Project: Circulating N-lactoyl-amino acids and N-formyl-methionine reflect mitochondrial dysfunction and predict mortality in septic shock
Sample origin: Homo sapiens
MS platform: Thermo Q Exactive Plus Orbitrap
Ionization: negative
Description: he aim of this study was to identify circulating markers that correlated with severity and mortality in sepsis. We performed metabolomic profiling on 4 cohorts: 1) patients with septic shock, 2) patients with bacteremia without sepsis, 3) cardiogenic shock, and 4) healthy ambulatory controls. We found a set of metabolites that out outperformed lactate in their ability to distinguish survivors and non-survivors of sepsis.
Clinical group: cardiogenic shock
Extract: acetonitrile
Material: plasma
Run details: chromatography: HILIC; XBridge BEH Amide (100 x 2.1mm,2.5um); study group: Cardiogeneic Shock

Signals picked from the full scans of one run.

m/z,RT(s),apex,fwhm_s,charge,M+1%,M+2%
236.861,324,3.2e5,4,-,-,-
334.838,324,1.4e5,4,-,-,-
92.026,324,7.0e4,13,-,-,-
176.033,324,6.1e4,5,-,-,-
127.077,324,5.5e4,11,-,-,-
196.983,324,4.7e4,5,-,-,-
145.051,324,4.5e4,11,-,-,-
254.891,325,7.5e4,6,-,-,-
546.824,325,5.7e4,5,-,-,-
307.115,325,5.6e4,5,-,-,-
84.029,325,4.7e4,8,-,-,-
94.030,325,4.6e4,11,-,-,-
119.017,326,5.8e5,13,-,-,-
191.056,326,4.6e5,7,-,-,-
181.072,326,4.6e5,5,-,-,-
127.051,326,3.8e5,6,-,-,-
238.093,326,2.9e5,6,-,-,-
225.028,326,1.7e5,5,-,-,-
259.130,326,1.3e5,6,-,-,-
283.053,326,1.0e5,6,-,-,-
244.114,326,9.6e4,15,-,-,-
171.067,326,9.5e4,7,-,-,-
296.882,326,8.4e4,7,-,-,-
441.052,326,6.8e4,7,-,-,-
644.800,326,5.8e4,6,-,-,-
212.033,326,5.6e4,6,-,-,-
590.812,326,4.9e4,6,-,-,-
337.055,328,8.1e5,7,1,14,-
157.000,328,8.0e5,13,-,-,-
156.980,328,3.9e5,13,-,-,-
343.074,328,3.5e5,7,-,-,-
238.994,328,3.1e5,12,-,-,-
190.011,328,2.9e5,7,-,-,-
187.001,328,2.8e5,13,-,-,-
201.017,328,2.6e5,8,-,-,-
277.033,328,2.6e5,7,-,-,-
492.855,328,2.0e5,14,-,-,-
240.952,328,1.7e5,10,-,-,-
158.982,328,1.6e5,13,-,-,-
168.991,328,1.6e5,9,-,-,-
435.031,328,1.4e5,8,-,-,-
217.012,328,1.3e5,12,-,-,-
233.007,328,9.9e4,12,-,-,-
171.006,328,9.3e4,15,-,-,-
412.908,328,9.0e4,10,-,-,-
391.896,328,7.8e4,16,-,-,-
124.040,328,6.6e4,13,-,-,-
115.984,328,6.2e4,5,-,-,-
356.923,328,5.4e4,10,-,-,-
490.857,329,5.8e5,15,-,-,-
336.971,329,5.2e5,8,1,13,11
550.878,329,4.8e5,10,-,-,-
338.929,329,4.2e5,10,-,-,-
141.974,329,4.0e5,13,-,-,-
784.788,329,4.0e5,7,1,38,66
434.948,329,3.3e5,9,-,-,-
648.853,329,3.0e5,12,-,-,-
143.970,329,2.8e5,13,-,-,-
552.896,329,2.4e5,7,-,-,-
746.853,329,2.4e5,6,-,-,-
436.906,329,2.3e5,10,-,-,-
237.953,329,2.1e5,12,-,-,-
160.968,329,1.8e5,18,-,-,-
532.925,329,1.7e5,6,-,-,-
454.900,329,1.6e5,13,-,-,-
606.864,329,1.4e5,9,-,-,-
397.172,329,1.4e5,6,-,-,-
650.852,329,1.3e5,10,-,-,-
531.884,329,1.3e5,8,-,-,-
534.884,329,1.3e5,7,-,-,-
132.067,329,1.2e5,16,-,-,-
293.919,329,1.1e5,12,-,-,-
158.922,329,1.0e5,13,-,-,-
159.973,329,9.6e4,18,-,-,-
296.919,329,9.5e4,10,-,-,-
742.777,329,8.8e4,12,-,-,-
352.724,329,8.7e4,5,-,-,-
122.960,329,7.3e4,13,-,-,-
435.905,329,7.2e4,8,-,-,-
436.947,329,6.5e4,8,-,-,-
492.872,329,4.7e4,6,-,-,-
588.834,330,6.9e5,12,1,16,54
335.930,330,6.3e5,12,1,10,24
452.902,330,5.7e5,12,-,-,-
744.853,330,4.2e5,7,-,-,-
454.919,330,3.8e5,9,-,-,-
433.907,330,3.5e5,8,-,-,-
354.925,330,3.5e5,12,-,-,-
356.940,330,3.1e5,10,-,-,-
108.013,330,3.1e5,6,-,-,-
604.866,330,2.7e5,12,-,-,-
205.989,330,2.6e5,5,-,-,-
160.993,330,2.4e5,13,-,-,-
882.766,330,2.2e5,6,-,-,-
353.145,330,2.0e5,6,-,-,-
552.877,330,1.7e5,12,-,-,-
214.049,330,1.6e5,13,-,-,-
842.830,330,1.3e5,6,-,-,-
290.088,330,1.2e5,5,-,-,-
690.809,330,1.1e5,5,-,-,-
844.828,330,1.0e5,6,-,-,-
217.119,330,9.0e4,5,-,-,-
510.885,330,8.7e4,9,-,-,-
394.896,330,8.6e4,10,-,-,-
97.965,330,7.9e4,15,-,-,-
980.742,330,7.5e4,5,-,-,-
199.038,330,7.2e4,8,-,-,-
228.028,331,6.0e5,7,-,-,-
134.944,331,5.7e5,5,-,-,-
187.109,331,4.3e5,9,-,-,-
328.901,331,3.7e5,5,-,-,-
577.925,331,3.1e5,6,-,-,-
285.086,331,2.2e5,7,-,-,-
158.984,331,1.6e5,7,-,-,-
636.902,331,1.3e5,5,-,-,-
340.928,331,1.1e5,9,-,-,-
228.064,331,8.5e4,12,-,-,-
391.102,331,8.5e4,6,-,-,-
490.915,331,6.0e4,8,-,-,-
489.873,331,5.9e4,6,-,-,-
259.022,331,5.6e4,10,-,-,-
417.018,332,7.2e5,6,-,-,-
156.982,332,6.0e5,15,-,-,-
479.949,332,6.0e5,7,-,-,-
342.971,332,6.0e5,7,-,-,-
175.012,332,4.5e5,8,-,-,-
440.948,332,4.4e5,8,-,-,-
414.008,332,4.0e5,6,-,-,-
514.995,332,3.7e5,6,-,-,-
678.913,332,3.6e5,6,-,-,-
97.977,332,3.5e5,13,-,-,-
156.971,332,3.0e5,8,-,-,-
170.033,332,3.0e5,8,-,-,-
156.978,332,2.8e5,12,-,-,-
147.017,332,2.8e5,8,-,-,-
326.940,332,2.7e5,6,-,-,-
511.985,332,2.5e5,6,-,-,-
217.051,332,2.2e5,5,-,-,-
316.031,332,2.1e5,6,-,-,-
244.994,332,2.1e5,6,-,-,-
116.978,332,2.1e5,18,-,-,-
169.002,332,1.9e5,7,-,-,-
718.848,332,1.9e5,6,-,-,-
190.025,332,1.8e5,6,-,-,-
442.946,332,1.8e5,5,-,-,-
437.938,332,1.7e5,7,-,-,-
816.825,332,1.6e5,5,-,-,-
205.090,332,1.5e5,6,-,-,-
620.870,332,1.5e5,6,-,-,-
484.938,332,1.5e5,6,-,-,-
140.979,332,1.5e5,15,-,-,-
481.947,332,1.4e5,6,-,-,-
680.913,332,9.7e4,5,-,-,-
540.923,332,8.0e4,5,-,-,-
113.000,332,7.2e4,10,-,-,-
492.837,332,5.3e4,18,-,-,-
172.012,333,6.4e5,6,-,-,-
283.995,333,5.4e5,7,-,-,-
91.054,333,5.3e5,5,-,-,-
456.030,333,5.0e5,6,-,-,-
319.041,333,4.5e5,6,-,-,-
191.007,333,3.9e5,7,-,-,-
92.048,333,3.1e5,6,-,-,-
170.044,333,2.3e5,7,-,-,-
88.044,333,2.1e5,6,-,-,-
88.043,333,2.0e5,6,-,-,-
91.055,333,1.9e5,7,-,-,-
538.925,333,1.8e5,7,-,-,-
339.961,333,1.6e5,7,-,-,-
214.956,333,1.5e5,15,-,-,-
172.001,333,1.4e5,12,-,-,-
344.969,333,1.4e5,6,-,-,-
89.038,333,1.3e5,6,-,-,-
582.914,333,1.0e5,5,-,-,-
187.997,333,1.0e5,5,-,-,-
427.012,333,8.4e4,5,-,-,-
219.052,333,8.0e4,9,-,-,-
323.930,333,6.2e4,6,-,-,-
265.995,334,8.5e5,6,-,-,-
112.052,334,8.3e5,9,-,-,-
521.970,334,7.2e5,6,-,-,-
363.972,334,5.8e5,7,-,-,-
358.053,334,4.7e5,5,-,-,-
91.048,334,4.0e5,8,-,-,-
211.024,334,4.0e5,5,-,-,-
263.095,334,3.7e5,5,-,-,-
266.055,334,3.4e5,6,-,-,-
461.949,334,3.4e5,5,-,-,-
91.022,334,3.2e5,7,-,-,-
214.024,334,2.9e5,6,-,-,-
189.018,334,2.9e5,7,-,-,-
619.948,334,2.9e5,5,-,-,-
212.065,334,2.8e5,5,-,-,-
523.968,334,2.4e5,6,-,-,-
424.917,334,2.1e5,7,-,-,-
229.036,334,1.8e5,5,-,-,-
91.080,334,1.8e5,6,-,-,-
309.119,334,1.7e5,5,-,-,-
219.038,334,1.6e5,8,-,-,-
188.942,334,1.5e5,7,-,-,-
222.048,334,1.3e5,8,-,-,-
365.970,334,1.3e5,6,-,-,-
329.035,334,1.2e5,5,-,-,-
213.039,334,1.2e5,7,-,-,-
119.045,334,1.1e5,12,-,-,-
448.847,334,1.0e5,19,-,-,-
267.993,334,1.0e5,6,-,-,-
463.929,334,9.6e4,6,-,-,-
189.115,334,9.1e4,6,-,-,-
522.893,334,8.2e4,6,-,-,-
144.007,334,7.5e4,7,-,-,-
168.078,336,7.7e5,12,-,-,-
157.057,336,7.4e5,6,-,-,-
316.146,336,6.1e5,6,-,-,-
230.019,336,3.1e5,7,-,-,-
256.947,336,2.8e5,13,-,-,-
131.059,336,2.3e5,6,-,-,-
371.120,336,2.2e5,5,-,-,-
139.994,336,1.3e5,18,-,-,-
365.951,336,1.0e5,5,-,-,-
644.800,336,7.5e4,5,-,-,-
171.037,336,6.9e4,5,-,-,-
352.867,336,6.9e4,16,-,-,-
265.043,336,6.2e4,10,-,-,-
223.082,336,5.8e4,8,-,-,-
201.125,337,7.0e5,5,-,-,-
268.104,337,5.8e5,7,-,-,-
179.038,337,4.9e5,6,-,-,-
311.099,337,4.1e5,5,-,-,-
274.124,337,2.8e5,6,-,-,-
229.085,337,1.2e5,5,-,-,-
265.075,337,1.0e5,19,-,-,-
171.139,337,7.4e4,7,-,-,-
181.061,337,7.1e4,7,-,-,-
173.093,338,5.7e5,6,-,-,-
287.077,338,3.1e5,6,-,-,-
211.075,338,1.7e5,5,-,-,-
394.859,338,8.7e4,19,-,-,-
92.026,338,7.7e4,7,-,-,-
106.041,338,6.3e4,8,-,-,-
155.046,339,7.8e5,7,-,-,-
199.001,339,5.7e5,5,-,-,-
327.153,339,4.1e5,5,-,-,-
252.893,339,3.7e5,8,-,-,-
116.960,339,3.5e5,6,-,-,-
221.053,339,2.5e5,5,-,-,-
193.035,339,2.4e5,6,-,-,-
72.993,339,2.4e5,7,-,-,-
150.023,339,2.2e5,6,-,-,-
350.870,339,2.0e5,19,-,-,-
95.986,339,1.7e5,6,-,-,-
196.926,339,1.6e5,9,-,-,-
286.060,339,1.5e5,6,-,-,-
334.838,339,1.4e5,5,-,-,-
145.062,339,1.3e5,8,-,-,-
84.009,339,1.1e5,6,-,-,-
256.086,339,1.1e5,5,-,-,-
296.883,339,1.0e5,7,-,-,-
254.891,339,8.7e4,8,-,-,-
264.073,339,7.8e4,6,-,-,-
296.979,339,7.7e4,5,-,-,-
430.157,339,6.8e4,5,-,-,-
227.104,339,4.5e4,5,-,-,-
156.002,339,3.9e4,6,-,-,-
72.009,340,8.4e5,6,-,-,-
215.033,340,6.1e5,6,-,-,-
117.019,340,5.9e5,5,-,-,-
105.019,340,3.6e5,6,-,-,-
236.861,340,3.4e5,6,-,-,-
212.160,340,3.3e5,6,-,-,-
318.096,340,3.0e5,6,-,-,-
160.949,340,2.3e5,7,-,-,-
203.104,340,2.1e5,5,-,-,-
119.048,340,1.4e5,5,-,-,-
159.066,340,1.2e5,6,-,-,-
238.859,340,8.0e4,5,-,-,-
391.021,340,7.2e4,27,-,-,-
145.051,342,3.9e5,4,-,-,-
162.049,342,2.8e5,8,-,-,-
191.056,342,2.8e5,8,-,-,-
99.045,342,2.4e5,4,-,-,-
132.030,342,5.9e4,5,-,-,-
278.986,343,8.4e5,5,-,-,-
179.038,343,5.8e5,5,-,-,-
196.983,343,5.6e5,7,-,-,-
336.971,343,3.5e5,4,-,-,-
209.054,344,8.1e5,5,-,-,-
364.060,344,7.2e5,6,-,-,-
282.057,344,7.1e5,5,-,-,-
442.993,344,5.6e5,7,-,-,-
590.968,344,4.9e5,7,-,-,-
446.063,344,4.8e5,6,-,-,-
508.964,344,4.4e5,7,-,-,-
524.995,344,3.6e5,7,-,-,-
212.065,344,3.0e5,12,-,-,-
170.044,345,4.6e5,8,-,-,-
813.015,345,2.8e5,8,-,-,-
171.028,345,2.7e5,14,-,-,-
362.033,345,2.5e5,7,-,-,-
255.057,345,2.5e5,5,-,-,-
198.027,345,2.5e5,6,-,-,-
754.973,345,2.4e5,11,-,-,-
185.043,345,2.3e5,15,-,-,-
918.979,345,2.2e5,10,-,-,-
337.060,345,1.9e5,8,-,-,-
102.038,345,9.7e4,20,-,-,-
568.050,346,8.6e5,7,-,-,-
141.004,346,7.6e5,28,-,-,-
304.846,346,6.6e5,15,-,-,-
484.040,346,6.4e5,6,-,-,-
238.031,346,6.4e5,7,-,-,-
650.053,346,6.4e5,6,-,-,-
141.040,346,6.0e5,9,-,-,-
566.043,346,4.8e5,6,-,-,-
222.909,346,4.7e5,10,-,-,-
672.970,346,3.9e5,10,-,-,-
386.778,346,3.7e5,16,-,-,-
362.982,346,2.7e5,21,-,-,-
836.976,346,2.4e5,11,-,-,-
528.066,346,2.3e5,7,-,-,-
814.059,346,1.8e5,6,-,-,-
647.973,346,1.6e5,6,-,-,-
526.039,346,1.6e5,5,-,-,-
73.002,346,1.3e5,7,-,-,-
116.972,347,8.1e5,33,-,-,-
223.129,347,5.0e5,32,-,-,-
732.056,347,4.3e5,5,-,-,-
387.279,347,3.9e5,26,-,-,-
895.018,347,2.8e5,6,-,-,-
569.006,347,2.3e5,6,-,-,-
419.063,347,2.2e5,7,-,-,-
109.986,347,2.0e5,24,-,-,-
717.043,348,5.4e5,21,-,-,-
469.056,348,4.0e5,23,-,-,-
79.451,348,3.4e5,8,-,-,-
920.046,348,3.2e5,10,-,-,-
862.505,348,3.0e5,5,-,-,-
280.979,348,2.7e5,14,-,-,-
897.508,348,2.4e5,33,-,-,-
553.014,348,2.3e5,9,-,-,-
821.504,348,2.2e5,16,-,-,-
616.019,348,2.0e5,18,-,-,-
82.003,350,8.6e5,18,-,-,-
387.047,350,7.5e5,33,-,-,-
223.031,350,6.5e5,10,-,-,-
305.047,350,5.9e5,33,-,-,-
698.500,350,5.1e5,7,2,57,-
850.023,350,4.1e5,7,-,-,-
223.035,350,3.5e5,32,-,-,-
113.993,350,3.0e5,21,-,-,-
97.027,350,2.9e5,18,-,-,-
292.003,350,1.9e5,23,-,-,-
881.049,350,1.8e5,6,-,-,-
354.017,350,1.5e5,14,-,-,-
698.024,350,1.4e5,9,-,-,-
739.501,351,4.4e5,9,-,-,-
727.019,351,3.8e5,9,-,-,-
809.022,351,3.8e5,13,-,-,-
533.992,351,3.5e5,21,-,-,-
873.984,351,3.3e5,16,-,-,-
780.502,351,3.0e5,17,-,-,-
932.026,351,2.7e5,14,-,-,-
117.019,351,1.9e5,11,-,-,-
809.524,351,1.8e5,14,-,-,-
141.137,351,1.8e5,14,-,-,-
82.114,351,1.6e5,16,-,-,-
117.259,351,1.4e5,20,-,-,-
387.053,352,8.5e5,33,-,-,-
768.021,352,7.1e5,9,-,-,-
780.000,352,7.0e5,9,-,-,-
961.047,352,6.5e5,20,1,62,-
483.133,352,6.2e5,5,-,-,-
144.025,352,4.0e5,36,-,-,-
118.969,352,3.4e5,13,-,-,-
121.044,352,3.2e5,7,-,-,-
386.993,352,3.1e5,9,-,-,-
155.033,352,3.1e5,36,-,-,-
944.006,352,2.9e5,16,-,-,-
686.018,352,2.7e5,17,-,-,-
371.015,352,2.6e5,9,-,-,-
73.002,352,1.7e5,13,-,-,-
444.985,352,1.4e5,11,-,-,-
124.047,352,1.4e5,24,-,-,-
70.451,352,1.2e5,15,-,-,-
124.999,353,1.8e5,24,-,-,-
453.017,353,1.7e5,10,-,-,-
304.850,354,4.2e5,11,-,-,-
210.050,354,3.4e5,6,-,-,-
743.046,354,2.6e5,6,-,-,-
249.047,355,8.5e5,7,-,-,-
141.006,355,7.6e5,15,-,-,-
223.031,355,7.4e5,7,-,-,-
719.084,355,6.9e5,7,-,-,-
331.050,355,6.3e5,7,-,-,-
413.054,355,5.6e5,7,-,-,-
128.035,355,4.4e5,10,-,-,-
495.057,355,4.3e5,6,-,-,-
801.087,355,3.9e5,6,-,-,-
577.059,355,3.9e5,5,-,-,-
838.043,355,3.0e5,14,-,-,-
